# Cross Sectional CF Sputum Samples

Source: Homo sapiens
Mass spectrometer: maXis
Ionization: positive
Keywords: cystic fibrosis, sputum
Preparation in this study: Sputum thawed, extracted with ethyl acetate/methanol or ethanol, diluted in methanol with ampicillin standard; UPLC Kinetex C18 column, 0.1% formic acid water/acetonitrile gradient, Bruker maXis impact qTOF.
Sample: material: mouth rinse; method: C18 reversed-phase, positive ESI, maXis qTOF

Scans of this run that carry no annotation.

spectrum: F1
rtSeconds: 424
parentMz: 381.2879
mz_values: [341.056, 286.818, 275.716, 258.258, 258.229, 250.068, 242.264, 235.946, 175.191, 158.164, 124.054, 105.008, 76.885, 74.942]
intensity_values: [37, 35, 42, 45, 46, 72, 77, 98, 62, 77, 69, 69, 52, 100]

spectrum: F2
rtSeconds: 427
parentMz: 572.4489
mz_values: [572.448, 570.427, 554.438, 384.330, 349.746, 312.278, 311.283, 271.310, 271.266, 270.263, 251.076, 242.227, 233.063, 166.070, 117.060, 103.060, 102.055, 88.037]
intensity_values: [65, 4, 4, 4, 4, 4, 4, 4, 25, 100, 8, 5, 4, 4, 4, 4, 5, 4]

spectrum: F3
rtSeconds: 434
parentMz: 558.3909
mz_values: [502.318, 500.367, 239.075, 238.147, 237.109, 236.110, 208.116, 203.050, 197.059, 181.118, 181.098, 179.049, 177.065, 161.034, 151.049, 135.086, 134.055, 105.037]
intensity_values: [21, 18, 42, 18, 40, 91, 32, 18, 97, 19, 26, 100, 47, 22, 53, 18, 18, 19]

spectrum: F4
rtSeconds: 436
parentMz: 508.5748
mz_values: [508.576, 506.560, 506.524, 464.511, 449.443, 428.169, 352.346, 290.886, 284.273, 267.216, 257.250, 256.281, 256.247, 211.768, 173.073, 152.972, 124.080, 110.975]
intensity_values: [100, 5, 5, 3, 3, 2, 2, 3, 2, 2, 2, 5, 3, 3, 2, 2, 2, 2]

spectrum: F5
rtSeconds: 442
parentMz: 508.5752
mz_values: [508.576, 506.543, 505.761, 504.396, 490.228, 464.529, 420.194, 366.767, 328.654, 310.314, 284.312, 284.280, 257.246, 256.244, 252.213, 240.253, 239.216, 148.994]
intensity_values: [100, 3, 3, 2, 2, 2, 2, 3, 3, 2, 2, 3, 2, 2, 3, 2, 2, 2]

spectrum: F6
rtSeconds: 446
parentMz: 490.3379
mz_values: [473.309, 418.250, 417.292, 417.244, 363.191, 362.186, 361.899, 361.182, 307.124, 306.120, 305.159, 305.117, 270.298, 249.049, 242.266, 222.890, 173.016, 53.069]
intensity_values: [13, 8, 5, 34, 6, 26, 4, 100, 7, 6, 4, 40, 3, 14, 6, 4, 5, 3]

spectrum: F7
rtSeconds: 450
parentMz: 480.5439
mz_values: [480.544, 256.276, 256.242, 242.261, 240.106, 229.263, 228.219, 222.095, 195.100, 194.093, 194.013, 176.085, 167.106, 167.083, 121.065, 119.039, 101.022, 88.045]
intensity_values: [100, 5, 7, 8, 4, 4, 6, 8, 5, 6, 4, 8, 5, 4, 5, 5, 4, 5]

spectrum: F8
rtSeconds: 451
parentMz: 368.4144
mz_values: [368.414, 366.142, 365.789, 352.343, 337.992, 336.386, 311.277, 307.950, 293.080, 288.956, 270.155, 256.098, 194.115, 183.166, 172.060, 145.071, 99.010, 76.998]
intensity_values: [100, 5, 3, 5, 5, 4, 4, 2, 3, 4, 4, 4, 5, 4, 5, 6, 5, 5]

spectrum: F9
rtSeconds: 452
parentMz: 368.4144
mz_values: [368.414, 366.725, 326.402, 324.311, 320.157, 303.996, 297.165, 285.006, 264.027, 242.109, 234.887, 225.259, 221.154, 129.886, 99.009]
intensity_values: [100, 4, 4, 3, 2, 2, 4, 4, 3, 7, 7, 3, 3, 3, 2]

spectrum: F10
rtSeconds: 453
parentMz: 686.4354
mz_values: [686.437, 610.510, 610.388, 609.393, 554.392, 497.263, 440.198, 283.240, 240.043, 221.021, 203.186, 184.050, 177.088, 174.119, 165.085, 124.964, 109.068, 108.051]
intensity_values: [100, 4, 5, 4, 5, 7, 4, 3, 3, 3, 3, 16, 4, 3, 3, 4, 4, 4]

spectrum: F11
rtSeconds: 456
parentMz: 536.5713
mz_values: [536.573, 520.574, 502.531, 351.275, 301.057, 287.178, 285.278, 285.009, 284.278, 282.317, 282.262, 265.252, 264.251, 254.232, 193.086, 168.028, 150.871, 111.084]
intensity_values: [100, 7, 7, 6, 7, 6, 9, 8, 14, 7, 18, 6, 17, 8, 7, 7, 10, 8]

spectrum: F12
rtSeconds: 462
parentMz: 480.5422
mz_values: [480.543, 477.319, 476.931, 437.844, 424.438, 420.238, 389.208, 339.277, 309.288, 292.284, 256.282, 256.239, 196.076, 192.087, 168.044, 166.003, 163.818, 95.001]
intensity_values: [100, 10, 9, 11, 10, 12, 9, 10, 16, 8, 16, 13, 9, 8, 7, 9, 16, 9]

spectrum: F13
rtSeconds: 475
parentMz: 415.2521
mz_values: [412.265, 365.186, 357.220, 355.181, 347.179, 345.841, 340.204, 339.210, 337.192, 332.216, 331.211, 329.164, 327.147, 325.132, 311.147, 259.966, 237.977, 181.003]
intensity_values: [36, 39, 72, 33, 100, 32, 44, 53, 47, 44, 30, 91, 99, 33, 55, 36, 35, 59]
